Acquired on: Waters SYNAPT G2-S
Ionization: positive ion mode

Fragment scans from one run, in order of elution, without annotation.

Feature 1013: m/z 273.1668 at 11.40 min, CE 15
ProductMz | I(rel)
--- | ---
113.958 | 33
141.071 | 47
144.091 | 44
146.099 | 36
148.078 | 53
150.056 | 100
158.089 | 49
174.094 | 51
187.097 | 58
187.127 | 84
189.126 | 42
213.129 | 40
273.165 | 87

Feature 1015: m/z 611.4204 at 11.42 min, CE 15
ProductMz | I(rel)
--- | ---
132.176 | 8
186.085 | 7
201.178 | 7
214.962 | 8
221.082 | 8
277.257 | 7
355.067 | 8
368.101 | 9
375.358 | 7
404.384 | 6
417.731 | 8
424.894 | 6
504.465 | 7
546.041 | 7
555.700 | 7
568.691 | 6
586.758 | 10
611.422 | 100

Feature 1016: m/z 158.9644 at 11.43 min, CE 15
ProductMz | I(rel)
--- | ---
121.076 | 28
122.071 | 36
123.106 | 49
143.062 | 51
143.069 | 43
145.065 | 60
145.087 | 100
145.936 | 32
148.072 | 51

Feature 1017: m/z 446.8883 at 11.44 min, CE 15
ProductMz | I(rel)
--- | ---
106.951 | 100
128.953 | 67
158.964 | 98
162.999 | 79
175.950 | 43
176.937 | 38
184.890 | 86
199.241 | 33
226.955 | 50
244.919 | 47
299.675 | 60
311.287 | 36
320.192 | 48
339.153 | 60
347.254 | 48
363.349 | 98
367.192 | 43
396.719 | 36

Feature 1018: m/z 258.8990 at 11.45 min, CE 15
ProductMz | I(rel)
--- | ---
106.067 | 42
122.084 | 75
142.066 | 75
143.074 | 50
146.073 | 78
148.070 | 53
148.114 | 100
161.106 | 42
174.132 | 47
200.107 | 56
216.104 | 53
217.157 | 53
218.119 | 42
230.096 | 92

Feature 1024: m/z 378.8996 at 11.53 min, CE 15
ProductMz | I(rel)
--- | ---
144.089 | 51
163.079 | 100
184.890 | 43
201.858 | 59

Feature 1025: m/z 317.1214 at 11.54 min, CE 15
ProductMz | I(rel)
--- | ---
112.959 | 22
118.068 | 34
124.086 | 53
216.137 | 26
230.005 | 36
259.203 | 23
260.124 | 22
271.119 | 27
275.143 | 45
276.287 | 23
317.117 | 100

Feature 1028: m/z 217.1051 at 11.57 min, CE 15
ProductMz | I(rel)
--- | ---
107.085 | 32
111.056 | 59
128.063 | 41
130.066 | 34
133.071 | 36
147.077 | 50
148.090 | 52
151.072 | 100
158.057 | 86
160.093 | 77
160.113 | 52
162.131 | 50
178.078 | 59
201.001 | 77
217.105 | 77

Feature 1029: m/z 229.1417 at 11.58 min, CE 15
ProductMz | I(rel)
--- | ---
108.056 | 54
115.054 | 62
116.105 | 38
117.058 | 63
130.068 | 35
148.090 | 44
158.094 | 31
159.091 | 32
160.086 | 67
171.095 | 56
171.922 | 32
185.107 | 25
187.085 | 33
203.082 | 100
211.122 | 36
213.114 | 33
220.856 | 33
229.138 | 44

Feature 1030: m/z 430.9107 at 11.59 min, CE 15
ProductMz | I(rel)
--- | ---
128.107 | 27
158.961 | 36
158.966 | 64
175.058 | 35
296.806 | 33
296.931 | 75
311.285 | 27
311.300 | 100
312.297 | 29
322.946 | 44
349.135 | 42
352.951 | 51
367.008 | 49
407.275 | 35
422.437 | 33

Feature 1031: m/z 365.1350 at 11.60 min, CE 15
ProductMz | I(rel)
--- | ---
188.146 | 20
211.150 | 12
217.118 | 19
239.085 | 17
284.294 | 13
311.091 | 16
322.193 | 17
323.190 | 17
326.191 | 17
349.233 | 21
365.137 | 100

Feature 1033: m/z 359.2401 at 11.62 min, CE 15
ProductMz | I(rel)
--- | ---
107.846 | 14
109.082 | 8
137.145 | 8
160.071 | 8
195.838 | 9
199.123 | 11
209.926 | 10
243.092 | 7
248.753 | 7
252.196 | 10
265.775 | 8
267.195 | 7
271.186 | 7
273.134 | 7
294.272 | 7
355.353 | 18
355.380 | 8
359.240 | 100

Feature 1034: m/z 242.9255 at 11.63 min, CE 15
ProductMz | I(rel)
--- | ---
116.054 | 89
121.066 | 100
131.097 | 51
134.098 | 44
142.052 | 44
147.076 | 43
149.108 | 33
165.064 | 35
171.902 | 26
172.115 | 31
173.104 | 39
185.084 | 33
189.123 | 41
200.946 | 31
211.055 | 35
212.060 | 41
213.211 | 52
217.221 | 39

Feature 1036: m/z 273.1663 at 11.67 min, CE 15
ProductMz | I(rel)
--- | ---
143.076 | 65
144.094 | 38
159.096 | 45
161.104 | 68
181.093 | 93
183.113 | 55
188.145 | 63
190.158 | 60
199.085 | 45
214.165 | 55
215.041 | 40
215.110 | 88
215.155 | 100
228.172 | 58
231.189 | 90
234.015 | 98
244.190 | 45
273.166 | 100

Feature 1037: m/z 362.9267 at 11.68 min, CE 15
ProductMz | I(rel)
--- | ---
120.082 | 64
162.026 | 71
183.094 | 79
209.092 | 43
224.977 | 57
226.957 | 71
244.145 | 100
246.017 | 33
345.251 | 36

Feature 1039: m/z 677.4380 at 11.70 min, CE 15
ProductMz | I(rel)
--- | ---
123.894 | 16
275.902 | 26
277.907 | 18
282.127 | 20
287.983 | 17
292.876 | 24
299.935 | 17
333.078 | 16
338.095 | 17
396.707 | 21
449.277 | 16
517.323 | 33
557.836 | 20
580.242 | 17
646.730 | 21
654.547 | 17
658.697 | 22
677.439 | 100

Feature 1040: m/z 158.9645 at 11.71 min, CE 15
ProductMz | I(rel)
--- | ---
115.058 | 43
122.071 | 100
139.950 | 89
142.067 | 47
144.057 | 45
144.079 | 40
150.197 | 30
153.202 | 40

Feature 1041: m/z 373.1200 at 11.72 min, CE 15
ProductMz | I(rel)
--- | ---
126.113 | 31
218.132 | 29
247.022 | 31
264.021 | 35
291.055 | 29
292.207 | 100
323.373 | 37
346.343 | 59
356.053 | 29
357.050 | 51
361.808 | 33

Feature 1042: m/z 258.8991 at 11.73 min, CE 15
ProductMz | I(rel)
--- | ---
99.999 | 46
132.070 | 52
146.078 | 22
161.108 | 23
162.101 | 23
174.113 | 25
175.087 | 23
177.091 | 32
177.105 | 36
178.092 | 29
184.048 | 30
199.097 | 33
202.138 | 54
226.087 | 64
230.099 | 46
230.167 | 28
241.054 | 25
241.138 | 100

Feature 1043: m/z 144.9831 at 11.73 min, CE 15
ProductMz | I(rel)
--- | ---
129.180 | 100

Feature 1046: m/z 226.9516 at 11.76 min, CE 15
ProductMz | I(rel)
--- | ---
130.032 | 61
132.083 | 55
139.123 | 84
157.076 | 71
160.050 | 37
162.101 | 100
172.087 | 84
183.097 | 68
184.088 | 50
186.107 | 79
187.122 | 68
188.108 | 58
200.142 | 50
201.109 | 76
211.128 | 44
218.928 | 66

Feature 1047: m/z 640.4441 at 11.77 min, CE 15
ProductMz | I(rel)
--- | ---
174.937 | 7
216.832 | 8
255.230 | 11
266.868 | 9
275.077 | 10
283.261 | 23
284.268 | 18
335.914 | 9
362.861 | 10
365.961 | 8
368.785 | 8
458.231 | 8
472.901 | 14
493.146 | 9
503.412 | 9
553.938 | 12
609.266 | 12
640.441 | 100

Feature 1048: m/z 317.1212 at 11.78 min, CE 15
ProductMz | I(rel)
--- | ---
116.053 | 18
121.074 | 22
123.091 | 12
146.099 | 24
170.068 | 26
183.109 | 29
184.891 | 18
208.113 | 15
211.069 | 35
233.110 | 20
237.112 | 14
250.914 | 26
264.203 | 36
276.219 | 13
317.121 | 100

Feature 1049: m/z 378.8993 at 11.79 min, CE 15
ProductMz | I(rel)
--- | ---
128.958 | 57
174.937 | 31
184.891 | 33
217.117 | 100
231.153 | 35
249.092 | 43
249.108 | 37
281.177 | 47
311.034 | 33
320.151 | 67
324.208 | 47
374.333 | 29

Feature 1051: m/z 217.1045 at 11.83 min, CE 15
ProductMz | I(rel)
--- | ---
107.072 | 36
114.032 | 67
115.056 | 54
117.065 | 37
129.164 | 39
131.074 | 38
143.927 | 47
147.103 | 68
149.088 | 39
152.943 | 37
157.081 | 43
169.085 | 55
183.120 | 59
185.834 | 42
196.900 | 66
199.189 | 47
203.800 | 37
217.103 | 100

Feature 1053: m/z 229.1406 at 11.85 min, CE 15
ProductMz | I(rel)
--- | ---
117.068 | 24
122.074 | 34
130.966 | 36
146.081 | 39
149.109 | 30
150.048 | 33
150.102 | 21
157.074 | 100
159.109 | 48
162.095 | 40
174.128 | 34
186.127 | 25
190.118 | 85
198.118 | 49
211.087 | 27
212.235 | 87
217.178 | 34

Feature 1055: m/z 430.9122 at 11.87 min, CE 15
ProductMz | I(rel)
--- | ---
158.963 | 52
158.969 | 40
184.889 | 29
224.028 | 21
252.880 | 100
264.174 | 24
291.124 | 19
311.292 | 21
312.300 | 47
353.243 | 26
393.233 | 19
413.254 | 24

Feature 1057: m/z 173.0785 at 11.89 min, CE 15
ProductMz | I(rel)
--- | ---
107.013 | 100
118.064 | 47
119.059 | 35
132.055 | 41
133.063 | 57
134.073 | 67
142.050 | 53
144.080 | 79
144.085 | 43
145.076 | 63
146.073 | 41
156.882 | 61
157.070 | 77
157.090 | 38
162.063 | 67
162.078 | 55
164.004 | 57
166.808 | 43

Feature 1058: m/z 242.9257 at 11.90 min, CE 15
ProductMz | I(rel)
--- | ---
124.081 | 70
124.087 | 100
129.072 | 29
138.942 | 60
139.131 | 36
148.087 | 65
149.123 | 67
172.109 | 47
184.110 | 81
199.766 | 67
200.117 | 34
200.791 | 47
201.091 | 33
202.136 | 42
205.137 | 51
215.083 | 34
217.111 | 29
238.059 | 43

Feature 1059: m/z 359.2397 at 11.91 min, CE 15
ProductMz | I(rel)
--- | ---
119.089 | 3
156.945 | 4
178.969 | 3
189.051 | 5
209.083 | 2
212.141 | 4
228.909 | 5
232.164 | 7
270.805 | 12
271.214 | 4
274.300 | 3
280.126 | 3
304.102 | 5
313.206 | 3
343.169 | 3
359.240 | 100

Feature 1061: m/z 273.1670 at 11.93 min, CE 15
ProductMz | I(rel)
--- | ---
121.090 | 17
122.083 | 18
157.098 | 16
179.073 | 14
187.096 | 14
191.100 | 12
218.195 | 22
229.138 | 12
235.114 | 17
241.099 | 9
255.183 | 13
259.095 | 12
273.164 | 100

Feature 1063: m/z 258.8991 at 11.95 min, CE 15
ProductMz | I(rel)
--- | ---
108.083 | 64
111.960 | 53
121.077 | 80
122.153 | 64
134.071 | 71
135.093 | 51
142.917 | 60
143.079 | 51
147.081 | 64
158.024 | 84
170.877 | 51
175.096 | 71
186.846 | 64
203.141 | 73
220.280 | 67
227.129 | 100
229.828 | 53
253.068 | 64

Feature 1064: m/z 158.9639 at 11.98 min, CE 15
ProductMz | I(rel)
--- | ---
108.079 | 34
115.053 | 100
117.057 | 71
119.062 | 60
132.070 | 40
157.096 | 27

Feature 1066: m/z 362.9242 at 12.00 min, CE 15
ProductMz | I(rel)
--- | ---
149.019 | 73
184.886 | 65
268.142 | 77
292.167 | 85
316.086 | 100
327.080 | 58
350.790 | 58

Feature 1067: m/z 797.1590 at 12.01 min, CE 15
ProductMz | I(rel)
--- | ---
112.896 | 36
184.891 | 58
232.901 | 50
300.887 | 42
346.856 | 38
377.097 | 52
389.422 | 100
391.137 | 36
405.856 | 74
412.874 | 36
493.122 | 64
507.847 | 40
512.785 | 50
517.234 | 46
567.689 | 80
625.508 | 64
640.637 | 40
741.509 | 42

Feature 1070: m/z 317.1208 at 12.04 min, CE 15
ProductMz | I(rel)
--- | ---
104.872 | 95
111.089 | 48
134.063 | 48
185.131 | 43
190.125 | 32
191.053 | 53
194.096 | 53
210.970 | 40
217.978 | 40
246.049 | 30
259.057 | 65
263.116 | 32
264.167 | 37
278.336 | 100
279.194 | 57
289.215 | 37
289.240 | 30
304.191 | 32

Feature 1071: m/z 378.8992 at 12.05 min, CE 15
ProductMz | I(rel)
--- | ---
120.083 | 77
133.103 | 77
173.079 | 58
266.201 | 69
292.323 | 100
324.195 | 58

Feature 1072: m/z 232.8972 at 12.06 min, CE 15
ProductMz | I(rel)
--- | ---
106.067 | 100
128.051 | 34
134.096 | 38
150.088 | 28
172.087 | 32
174.090 | 43
174.105 | 60
175.084 | 51
176.144 | 40
191.130 | 40
216.024 | 42
218.137 | 30

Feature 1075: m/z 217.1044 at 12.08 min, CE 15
ProductMz | I(rel)
--- | ---
107.924 | 52
108.083 | 33
114.090 | 39
115.054 | 32
116.015 | 59
117.026 | 33
128.099 | 51
143.073 | 100
143.156 | 33
150.036 | 48
154.854 | 35
163.089 | 49
166.798 | 59
184.059 | 36
190.138 | 39
201.172 | 35
210.141 | 43
217.102 | 90

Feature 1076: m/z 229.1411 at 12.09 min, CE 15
ProductMz | I(rel)
--- | ---
125.013 | 31
128.064 | 25
130.064 | 27
133.942 | 44
142.087 | 47
149.071 | 32
150.197 | 28
156.059 | 36
159.066 | 27
160.086 | 42
161.107 | 74
166.065 | 35
173.085 | 32
174.117 | 30
174.128 | 27
189.111 | 64
194.173 | 36
229.141 | 100

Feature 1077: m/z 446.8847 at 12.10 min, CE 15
ProductMz | I(rel)
--- | ---
106.950 | 64
143.042 | 38
158.968 | 92
174.939 | 87
184.885 | 57
184.890 | 59
187.058 | 100
220.027 | 46
237.860 | 59
288.087 | 67
311.079 | 51
318.141 | 64
321.237 | 56
343.017 | 44
358.357 | 74
378.278 | 41
406.844 | 41
409.108 | 41

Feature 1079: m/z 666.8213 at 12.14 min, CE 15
ProductMz | I(rel)
--- | ---
106.954 | 80
122.925 | 99
123.938 | 72
158.969 | 61
174.154 | 48
200.863 | 100
226.949 | 80
258.898 | 89
274.792 | 61
283.266 | 49
311.291 | 76
311.301 | 47
312.158 | 46
333.218 | 80
359.878 | 52
466.307 | 70
484.905 | 46
665.308 | 63

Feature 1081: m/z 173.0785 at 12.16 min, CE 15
ProductMz | I(rel)
--- | ---
107.922 | 75
117.124 | 66
119.078 | 53
122.059 | 97
122.124 | 59
127.997 | 94
131.064 | 69
131.076 | 59
133.078 | 56
141.950 | 100
144.081 | 56
145.076 | 81
146.094 | 78
148.074 | 59
148.087 | 94
153.002 | 100
158.094 | 56
170.078 | 59

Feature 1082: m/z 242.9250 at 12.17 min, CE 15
ProductMz | I(rel)
--- | ---
106.035 | 54
106.065 | 49
109.077 | 46
124.088 | 100
159.082 | 69
168.079 | 94
171.082 | 46
175.062 | 40
177.039 | 54
185.955 | 49
197.241 | 43
201.050 | 51
204.122 | 100
204.127 | 27
226.136 | 69
229.130 | 77
234.296 | 71

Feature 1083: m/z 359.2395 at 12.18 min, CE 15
ProductMz | I(rel)
--- | ---
119.086 | 7
125.020 | 5
151.123 | 10
159.081 | 5
190.116 | 7
205.131 | 5
240.048 | 4
259.213 | 5
278.092 | 6
284.763 | 5
286.957 | 5
313.198 | 3
317.190 | 6
339.418 | 4
343.384 | 5
353.163 | 4
357.680 | 4
359.241 | 100

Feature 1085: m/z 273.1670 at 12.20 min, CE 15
ProductMz | I(rel)
--- | ---
105.100 | 27
118.067 | 31
141.068 | 48
146.097 | 34
171.106 | 100
180.079 | 34
185.111 | 45
203.151 | 41
203.822 | 27
205.143 | 41
231.100 | 27
231.127 | 64
273.164 | 54

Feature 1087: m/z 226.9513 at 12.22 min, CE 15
ProductMz | I(rel)
--- | ---
103.100 | 53
104.982 | 59
112.845 | 61
118.144 | 100
134.096 | 84
136.914 | 98
145.862 | 98
157.072 | 69
158.095 | 71
173.147 | 86
177.103 | 69
182.214 | 57
183.094 | 61
185.085 | 80
186.904 | 75
190.001 | 96
210.131 | 73
216.216 | 55

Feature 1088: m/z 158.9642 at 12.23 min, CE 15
ProductMz | I(rel)
--- | ---
110.072 | 47
121.059 | 42
131.076 | 100
146.083 | 42
153.140 | 81

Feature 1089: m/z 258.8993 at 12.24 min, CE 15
ProductMz | I(rel)
--- | ---
131.079 | 41
144.130 | 37
147.105 | 38
157.093 | 33
158.083 | 84
161.111 | 33
175.090 | 40
187.167 | 31
189.084 | 64
198.092 | 100
200.105 | 42
201.116 | 44

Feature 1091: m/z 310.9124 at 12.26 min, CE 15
ProductMz | I(rel)
--- | ---
131.084 | 59
146.025 | 68
148.086 | 43
155.089 | 73
166.065 | 51
194.081 | 45
199.118 | 86
200.143 | 65
210.059 | 56
225.127 | 95
229.134 | 41
254.091 | 51
254.116 | 70
256.151 | 100
257.079 | 73
263.219 | 65
265.041 | 81
268.887 | 59

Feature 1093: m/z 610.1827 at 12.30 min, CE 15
ProductMz | I(rel)
--- | ---
147.066 | 21
221.085 | 40
222.084 | 9
266.998 | 65
267.999 | 18
268.997 | 15
281.050 | 34
282.051 | 11
326.968 | 7
355.070 | 100
356.070 | 37
357.068 | 24
400.984 | 27
402.984 | 9
415.037 | 6
417.033 | 9
610.180 | 10
610.191 | 8

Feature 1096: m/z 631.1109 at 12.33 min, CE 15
ProductMz | I(rel)
--- | ---
122.924 | 16
226.952 | 8
231.243 | 11
255.233 | 6
309.153 | 4
331.068 | 5
359.319 | 9
422.974 | 6
440.254 | 9
469.471 | 8
503.293 | 9
508.910 | 5
546.234 | 6
559.568 | 8
563.460 | 4
598.371 | 6
617.424 | 6
631.110 | 100

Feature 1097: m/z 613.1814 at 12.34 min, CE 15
ProductMz | I(rel)
--- | ---
122.924 | 31
147.067 | 22
149.048 | 20
166.952 | 19
221.083 | 39
223.079 | 29
223.086 | 19
224.080 | 20
268.001 | 52
269.998 | 32
281.052 | 24
283.050 | 42
355.066 | 42
356.069 | 43
356.078 | 23
357.063 | 100
358.067 | 53
572.173 | 20

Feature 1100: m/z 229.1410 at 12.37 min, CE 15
ProductMz | I(rel)
--- | ---
100.089 | 39
106.052 | 50
114.994 | 34
117.055 | 60
130.064 | 100
137.096 | 40
147.090 | 62
148.086 | 80
160.101 | 44
160.115 | 46
173.074 | 48
173.092 | 42
174.127 | 38
185.105 | 72
187.122 | 40
194.059 | 72
206.070 | 76
229.140 | 66

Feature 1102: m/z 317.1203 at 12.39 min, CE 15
ProductMz | I(rel)
--- | ---
117.058 | 21
126.024 | 20
147.005 | 14
148.100 | 18
148.977 | 20
155.888 | 23
193.010 | 18
232.090 | 15
242.041 | 30
244.172 | 16
274.136 | 14
279.121 | 14
279.143 | 15
286.120 | 17
289.113 | 15
303.768 | 19
311.076 | 24
317.120 | 100

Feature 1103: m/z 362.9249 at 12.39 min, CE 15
ProductMz | I(rel)
--- | ---
130.165 | 61
260.141 | 100
304.171 | 56
316.137 | 53
338.421 | 75

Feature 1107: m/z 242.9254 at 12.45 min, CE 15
ProductMz | I(rel)
--- | ---
121.077 | 38
121.083 | 25
122.105 | 19
124.086 | 30
124.090 | 100
132.045 | 28
135.103 | 27
153.989 | 20
158.082 | 16
162.097 | 29
173.057 | 22
174.128 | 16
176.095 | 18
186.108 | 17
188.141 | 26
205.025 | 27
216.172 | 21
227.139 | 19

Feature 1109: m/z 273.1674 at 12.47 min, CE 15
ProductMz | I(rel)
--- | ---
133.053 | 94
147.121 | 68
152.066 | 48
159.052 | 100
161.098 | 77
162.091 | 55
174.126 | 90
194.130 | 84
228.144 | 52
230.141 | 48
233.161 | 54
259.116 | 48
273.169 | 66

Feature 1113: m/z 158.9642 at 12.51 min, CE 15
ProductMz | I(rel)
--- | ---
115.056 | 95
117.058 | 74
121.077 | 37
122.071 | 62
133.063 | 53
135.092 | 35
147.078 | 77
147.090 | 60
156.084 | 100
157.090 | 65

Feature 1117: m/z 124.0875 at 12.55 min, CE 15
ProductMz | I(rel)
--- | ---
100.052 | 50
104.090 | 51
107.059 | 46
112.968 | 49
124.086 | 56
124.091 | 100
